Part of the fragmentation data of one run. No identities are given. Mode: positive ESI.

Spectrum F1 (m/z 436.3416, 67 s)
strong (>30%): 149.023
medium (5-30%): 83.050 100.917 155.072 156.076 157.077 167.036 296.172 316.999 363.904 390.000 426.238

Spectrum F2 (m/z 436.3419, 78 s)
strong (>30%): 149.023 155.070
medium (5-30%): 119.107 150.028 156.076 167.034 173.083 376.793

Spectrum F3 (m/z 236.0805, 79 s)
strong (>30%): 155.070 213.922 236.080
medium (5-30%): 111.045 163.028 169.935 173.081 183.912 185.931 193.099 201.926 203.938 214.086 214.926 219.933 231.933

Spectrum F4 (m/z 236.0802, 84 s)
strong (>30%): 155.070 213.922 236.080
medium (5-30%): 111.044 163.030 169.932 173.081 181.040 183.912 185.930 193.101 201.922 203.938 214.089 214.926 217.110 219.933 231.933

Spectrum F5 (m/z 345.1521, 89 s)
strong (>30%): 345.152
medium (5-30%): 102.092 123.118 145.051 146.119 155.072
weak (<5%): 83.050 84.947 84.961 111.045 173.082 203.166 206.104 246.136 250.941 264.148 322.866

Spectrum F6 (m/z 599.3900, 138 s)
strong (>30%): 102.092 599.390
medium (5-30%): 81.070 84.081 123.117 128.107 159.065 184.169 202.107 216.123 298.201 385.269
weak (<5%): 103.095

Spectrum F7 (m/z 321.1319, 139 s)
strong (>30%): 173.081 217.107 321.132
medium (5-30%): 111.044 155.070 261.137
weak (<5%): 89.061 101.061 129.056 143.095 199.051

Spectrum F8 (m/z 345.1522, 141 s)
strong (>30%): 345.152
medium (5-30%): 123.092 151.087 155.072 299.154
weak (<5%): 102.093 106.067 124.096 131.156 155.084 173.083 175.956 240.234 257.869 300.155

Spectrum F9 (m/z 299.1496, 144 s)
strong (>30%): 123.092 151.086
medium (5-30%): 84.960 106.065 108.068 124.095 159.033 163.028 193.138 203.022 229.038 247.048 255.053 273.064
weak (<5%): 102.091 123.116 185.012 202.107

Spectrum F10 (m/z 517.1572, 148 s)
strong (>30%): 301.059 319.070
medium (5-30%): 302.063
weak (<5%): 301.027 320.079

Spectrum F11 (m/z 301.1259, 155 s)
strong (>30%): 301.126
weak (<5%): 76.021 81.071 87.046 99.045 102.093 111.952 123.093 123.118 193.123 194.943 201.120 202.109 211.249 297.878

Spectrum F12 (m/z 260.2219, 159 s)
strong (>30%): 155.070 260.222
medium (5-30%): 83.050 89.061 99.081 111.044 114.091 127.077 129.056 149.023 156.075 173.081 214.219 217.110 237.912

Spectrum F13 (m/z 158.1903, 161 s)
strong (>30%): 125.003 128.951 135.945 146.961 153.956 158.190
medium (5-30%): 88.969 90.948 97.008 106.992 107.951 108.958 113.964 114.092 114.972 125.961 131.974
weak (<5%): 78.998

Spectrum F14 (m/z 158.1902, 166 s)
strong (>30%): 125.003 128.951 146.961 158.190
medium (5-30%): 88.969 90.948 97.008 106.992 107.951 113.964 125.961 131.974 135.945 153.956
weak (<5%): 105.935 108.958 114.091 114.972

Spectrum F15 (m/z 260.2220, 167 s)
strong (>30%): 155.070 173.081 260.222
medium (5-30%): 83.050 89.061 99.081 111.044 114.093 127.076 129.055 149.023 156.076 217.110
weak (<5%): 113.061 214.219

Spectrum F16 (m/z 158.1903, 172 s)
strong (>30%): 125.003 128.951 135.945 146.961 158.190
medium (5-30%): 88.969 90.948 97.008 106.992 107.951 108.958 113.964 114.092 114.972 125.961 131.974 153.956
weak (<5%): 78.997

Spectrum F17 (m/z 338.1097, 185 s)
strong (>30%): 338.110
medium (5-30%): 87.045 173.083 199.050 315.890
weak (<5%): 86.997 98.138 111.046 205.134

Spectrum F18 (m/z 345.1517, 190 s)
strong (>30%): 345.152
medium (5-30%): 151.088 152.092 155.072 169.044 173.083
weak (<5%): 123.093 215.100 217.110 263.086 270.129 293.024

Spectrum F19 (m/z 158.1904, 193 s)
strong (>30%): 125.003 128.951 146.961 158.190
medium (5-30%): 88.969 90.948 97.008 106.992 107.951 108.958 113.964 114.091 125.961 131.974 135.945 153.956
weak (<5%): 78.997 114.972

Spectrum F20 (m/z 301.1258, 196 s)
strong (>30%): 301.125
weak (<5%): 89.061 103.117 111.066 155.071 194.942 212.953

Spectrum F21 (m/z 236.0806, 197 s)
strong (>30%): 155.072 163.030 173.081 191.059 209.073 213.922 236.080
medium (5-30%): 101.061 111.045 129.056 169.934 183.915 201.925 203.939 214.090 215.041 217.110 231.936

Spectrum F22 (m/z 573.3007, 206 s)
strong (>30%): 202.107
medium (5-30%): 123.117 125.098 145.051 373.201
weak (<5%): 84.082 107.087 216.126 349.670

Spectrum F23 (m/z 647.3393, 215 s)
strong (>30%): 123.119 155.070 216.123
medium (5-30%): 159.067 173.082 186.949 202.110 217.110 386.221 433.228 456.403 495.733 621.574

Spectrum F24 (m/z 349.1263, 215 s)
strong (>30%): 349.126
medium (5-30%): 90.978 114.092 155.072 173.070
weak (<5%): 76.071 111.046 132.072 136.077 163.017 173.084 217.110 233.936 336.654

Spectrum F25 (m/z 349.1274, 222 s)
strong (>30%): 349.126
medium (5-30%): 90.978 114.093 155.072 173.070 173.083
weak (<5%): 94.094 125.888 182.214 216.067 217.109 282.910

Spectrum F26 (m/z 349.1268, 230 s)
strong (>30%): 349.127
medium (5-30%): 90.978 111.045 114.093 155.072 173.070 202.108 217.109

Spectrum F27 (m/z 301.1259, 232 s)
strong (>30%): 301.125
medium (5-30%): 155.072 194.944 210.223 212.951 256.226
weak (<5%): 95.086 100.057 217.774 217.959

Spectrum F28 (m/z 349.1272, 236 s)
strong (>30%): 349.127
medium (5-30%): 90.978 114.093 155.072 173.070 217.109
weak (<5%): 89.889 90.118 173.083

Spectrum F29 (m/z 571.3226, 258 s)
strong (>30%): 123.117 140.068 202.107 324.222 371.218 571.322
medium (5-30%): 81.071 141.073 145.052 146.057 162.078 203.071 326.204 372.224 436.229 451.004 455.193 498.466

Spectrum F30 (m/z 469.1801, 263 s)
strong (>30%): 469.179
medium (5-30%): 133.066 319.120
weak (<5%): 130.152 420.148 451.179

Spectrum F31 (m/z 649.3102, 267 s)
strong (>30%): 155.070 217.107
medium (5-30%): 111.045 156.075 173.083
weak (<5%): 83.050 304.703

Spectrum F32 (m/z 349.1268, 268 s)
strong (>30%): 349.127
medium (5-30%): 90.978 111.045 114.092 155.071 173.070 173.083 217.110 250.942
weak (<5%): 94.099 113.098

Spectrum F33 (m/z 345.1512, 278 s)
strong (>30%): 345.152
medium (5-30%): 118.088 155.072 173.083 240.236 241.239
weak (<5%): 111.045 151.088 165.164 204.935 217.108 232.931 242.241 250.941 251.739 272.078 326.306

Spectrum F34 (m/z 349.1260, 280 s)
strong (>30%): 349.127
medium (5-30%): 90.978 111.045 113.061 114.093 155.072 173.070 173.083 217.110 282.908
weak (<5%): 160.903 272.701

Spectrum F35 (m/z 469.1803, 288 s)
strong (>30%): 469.177
weak (<5%): 102.092 133.066 140.069

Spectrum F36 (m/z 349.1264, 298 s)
strong (>30%): 349.127
medium (5-30%): 90.978 111.045 114.093 155.072 173.070 173.083 217.110
weak (<5%): 117.081 129.003 129.058 199.077 232.931 269.943

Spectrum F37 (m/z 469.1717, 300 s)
strong (>30%): 469.170
medium (5-30%): 85.056 133.066 171.140 319.119

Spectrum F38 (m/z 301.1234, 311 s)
strong (>30%): 301.126
weak (<5%): 81.071 84.961 109.102 155.071 194.186 255.320 256.232 289.021

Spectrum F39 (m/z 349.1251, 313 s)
strong (>30%): 349.127
medium (5-30%): 90.978 114.093 155.072 173.070 217.109 282.907
weak (<5%): 84.961 111.045 171.102 173.083 233.251 277.924

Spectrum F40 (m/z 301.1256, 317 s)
strong (>30%): 301.125
weak (<5%): 81.071 83.087 97.102 109.103 123.118 146.998 150.826 155.072 163.029 193.921 236.085 256.230 258.737

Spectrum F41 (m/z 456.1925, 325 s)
strong (>30%): 456.192
medium (5-30%): 119.086
weak (<5%): 113.918 135.082

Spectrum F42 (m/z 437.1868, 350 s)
strong (>30%): 437.193
medium (5-30%): 155.072 200.240
weak (<5%): 89.061 149.025 149.892 156.075 157.079 196.986 216.264 303.122 411.492

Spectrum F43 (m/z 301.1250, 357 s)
strong (>30%): 187.225 301.125
medium (5-30%): 186.223 188.228
weak (<5%): 84.961 102.129 103.132 155.072

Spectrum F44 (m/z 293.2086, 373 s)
strong (>30%): 293.208
medium (5-30%): 81.071 95.086 109.102
weak (<5%): 85.103 87.045 89.061 90.978 93.071 121.102 147.049 147.117 149.025 203.108 221.121 245.201

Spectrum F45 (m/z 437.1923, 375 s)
strong (>30%): 437.193
medium (5-30%): 89.061 155.071 200.237 201.242
weak (<5%): 81.945 90.977 140.069 149.024 156.075 180.832 266.286 280.124

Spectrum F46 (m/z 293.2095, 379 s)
strong (>30%): 293.208
medium (5-30%): 87.045 90.978 95.087 109.102 221.120 277.217
weak (<5%): 81.071 83.086 93.071 149.024

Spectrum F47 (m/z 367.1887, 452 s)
strong (>30%): 116.972 173.010 174.990 177.008 189.006 303.146 321.157 323.158 339.167
medium (5-30%): 116.985 131.000 145.018 158.997 181.052 187.029 191.004 191.024 305.147

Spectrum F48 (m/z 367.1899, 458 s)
strong (>30%): 116.972 151.086 173.011 174.990 177.006 189.005 303.147 321.157 339.167
medium (5-30%): 116.986 158.997 176.988 181.055 191.004 200.240 305.147 323.158 339.225

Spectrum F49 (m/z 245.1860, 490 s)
strong (>30%): 114.092 124.087 245.186
medium (5-30%): 115.095 158.117 198.221 199.225 235.895
weak (<5%): 118.967 128.145 155.070

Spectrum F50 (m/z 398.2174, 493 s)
strong (>30%): 118.968 118.980 132.997 147.011 160.990 175.008 176.988 178.985 179.003 191.001 193.001 205.016 333.173 334.176 351.183 352.187 353.189
medium (5-30%): 335.178

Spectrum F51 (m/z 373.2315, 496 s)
strong (>30%): 90.977 327.227
medium (5-30%): 328.230 373.231
weak (<5%): 327.191

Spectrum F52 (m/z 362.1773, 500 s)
strong (>30%): 339.162 340.164
medium (5-30%): 149.025
weak (<5%): 321.155

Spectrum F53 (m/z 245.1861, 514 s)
strong (>30%): 114.092 124.087 198.222 245.186
medium (5-30%): 115.095 118.968 155.070 158.117 199.225 230.890 235.895
weak (<5%): 240.874

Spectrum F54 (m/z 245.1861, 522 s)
strong (>30%): 114.092 124.087 198.222 245.186
medium (5-30%): 115.096 118.968 128.145 158.117 199.225 230.893 235.895 240.874

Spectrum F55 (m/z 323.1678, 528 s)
strong (>30%): 111.044 155.070 173.081 217.107
medium (5-30%): 129.055 156.076 174.087 184.889 199.097 218.110 261.137
weak (<5%): 89.061 101.061

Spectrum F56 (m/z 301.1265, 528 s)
strong (>30%): 301.131
medium (5-30%): 187.226 256.231
weak (<5%): 81.071 88.077 90.903 95.087 106.087 109.102 123.093 155.071 162.908 256.266 269.901 284.297

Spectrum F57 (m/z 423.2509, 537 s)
strong (>30%): 116.973 173.011 174.990 177.008 189.005 203.024 341.198 359.208 377.219
medium (5-30%): 116.986 131.000 158.995 185.011 187.029 191.004 191.024 360.211 361.204

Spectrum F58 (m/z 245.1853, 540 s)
strong (>30%): 114.092 124.087 198.221 245.186
medium (5-30%): 115.095 118.967 128.143 158.117 199.225 230.890 235.895 240.874
weak (<5%): 117.960 148.086 212.879

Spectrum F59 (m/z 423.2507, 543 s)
strong (>30%): 158.995 173.011 174.990 177.008 189.005 203.021 341.198 359.209 377.220
medium (5-30%): 116.973 116.986 131.002 185.011 187.029 191.004 191.024 360.212 361.212

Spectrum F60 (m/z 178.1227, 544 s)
strong (>30%): 119.049 136.087 137.082 178.123
medium (5-30%): 91.055 95.061 96.056 97.076 109.076 110.072 111.092 112.087 116.972 120.056 138.102 139.098 161.082 162.102

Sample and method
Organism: Homo sapiens
MS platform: Q Exactive
Preparation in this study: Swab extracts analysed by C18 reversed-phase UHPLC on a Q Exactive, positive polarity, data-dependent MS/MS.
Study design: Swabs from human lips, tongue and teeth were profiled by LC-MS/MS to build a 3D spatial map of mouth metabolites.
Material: mouth swab
Method: C18 RP-UHPLC, Q Exactive, positive mode
Study: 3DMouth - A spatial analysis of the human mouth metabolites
